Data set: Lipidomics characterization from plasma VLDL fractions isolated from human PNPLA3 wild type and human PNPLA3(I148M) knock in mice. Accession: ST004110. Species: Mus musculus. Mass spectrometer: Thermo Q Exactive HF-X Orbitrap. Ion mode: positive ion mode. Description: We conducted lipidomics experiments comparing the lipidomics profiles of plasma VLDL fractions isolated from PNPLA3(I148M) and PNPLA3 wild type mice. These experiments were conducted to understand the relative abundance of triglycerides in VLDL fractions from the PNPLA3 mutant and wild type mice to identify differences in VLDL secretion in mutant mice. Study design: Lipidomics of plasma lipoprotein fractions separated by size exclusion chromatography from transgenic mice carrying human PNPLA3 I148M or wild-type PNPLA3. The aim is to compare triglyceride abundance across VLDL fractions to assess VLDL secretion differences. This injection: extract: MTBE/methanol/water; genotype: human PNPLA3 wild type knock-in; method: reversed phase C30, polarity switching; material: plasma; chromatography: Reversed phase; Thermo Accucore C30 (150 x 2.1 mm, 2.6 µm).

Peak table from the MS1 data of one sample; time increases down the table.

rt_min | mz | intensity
0.90 | 355.934 | 6.1e5
0.91 | 290.074 | 1.2e5
0.99 | 296.046 | 2.0e5
1.00 | 443.334 | 3.4e5
1.00 | 313.996 | 3.2e5
1.00 | 399.308 | 3.1e5
1.00 | 432.280 | 3.0e5
1.00 | 272.969 | 2.1e5
1.00 | 415.303 | 1.9e5
1.00 | 487.361 | 1.8e5
1.00 | 385.292 | 1.8e5
1.00 | 476.307 | 1.8e5
1.00 | 316.212 | 1.6e5
1.00 | 457.350 | 1.5e5
1.00 | 319.136 | 1.5e5
1.00 | 369.297 | 1.4e5
1.00 | 520.333 | 1.2e5
1.00 | 241.083 | 1.2e5
1.02 | 344.228 | 6.0e5
1.02 | 226.951 | 4.3e5
1.02 | 355.282 | 4.3e5
1.02 | 388.254 | 4.1e5
1.02 | 283.175 | 4.1e5
1.02 | 208.154 | 3.7e5
1.02 | 371.277 | 3.3e5
1.02 | 245.100 | 2.8e5
1.02 | 341.266 | 2.7e5
1.02 | 412.209 | 2.5e5
1.02 | 349.183 | 2.4e5
1.02 | 210.080 | 2.3e5
1.02 | 258.149 | 2.2e5
1.02 | 425.287 | 2.2e5
1.02 | 275.110 | 2.1e5
1.02 | 429.319 | 1.9e5
1.02 | 327.201 | 1.6e5
1.02 | 218.920 | 1.4e5
1.02 | 274.143 | 1.2e5
1.02 | 203.008 | 1.2e5
1.03 | 305.139 | 2.3e5
1.03 | 231.084 | 1.9e5
1.03 | 457.277 | 1.8e5
1.03 | 349.165 | 1.7e5
1.03 | 215.079 | 1.4e5
1.03 | 232.061 | 1.3e5
1.05 | 201.073 | 2.5e5
1.05 | 259.115 | 2.2e5
1.05 | 254.160 | 1.4e5
1.05 | 575.413 | 1.2e5
1.06 | 231.120 | 6.1e5
1.06 | 200.089 | 5.0e5
1.06 | 245.136 | 4.6e5
1.06 | 275.146 | 4.5e5
1.06 | 209.139 | 3.9e5
1.06 | 201.093 | 3.9e5
1.06 | 209.101 | 3.6e5
1.06 | 201.110 | 3.6e5
1.06 | 293.084 | 3.5e5
1.06 | 215.089 | 3.0e5
1.06 | 263.074 | 2.6e5
1.06 | 344.210 | 2.4e5
1.06 | 226.165 | 1.9e5
1.06 | 270.191 | 1.6e5
1.06 | 265.147 | 1.4e5
1.06 | 388.236 | 1.4e5
1.06 | 210.121 | 1.2e5
1.08 | 213.110 | 5.1e5
1.08 | 353.105 | 4.2e5
1.08 | 323.095 | 3.8e5
1.08 | 235.094 | 3.6e5
1.08 | 290.211 | 3.4e5
1.08 | 240.180 | 3.1e5
1.08 | 277.089 | 2.5e5
1.08 | 383.116 | 2.5e5
1.08 | 257.099 | 2.4e5
1.08 | 307.100 | 2.4e5
1.08 | 296.170 | 2.1e5
1.08 | 284.207 | 2.0e5
1.08 | 229.105 | 1.7e5
1.08 | 289.162 | 1.6e5
1.08 | 347.230 | 1.4e5
1.08 | 367.121 | 1.4e5
1.08 | 247.079 | 1.4e5
1.08 | 413.127 | 1.3e5
1.09 | 259.151 | 3.4e5
1.09 | 216.067 | 2.8e5
1.09 | 227.175 | 2.7e5
1.09 | 284.149 | 2.1e5
1.09 | 241.105 | 2.0e5
1.09 | 287.146 | 2.0e5
1.09 | 252.144 | 1.5e5
1.09 | 267.120 | 1.5e5
1.09 | 325.248 | 1.4e5
1.09 | 238.165 | 1.3e5
1.09 | 302.145 | 1.3e5
1.09 | 265.105 | 1.2e5
1.11 | 243.120 | 5.8e5
1.11 | 455.189 | 2.0e5
1.11 | 258.170 | 1.9e5
1.11 | 353.221 | 1.2e5
1.11 | 293.136 | 1.2e5
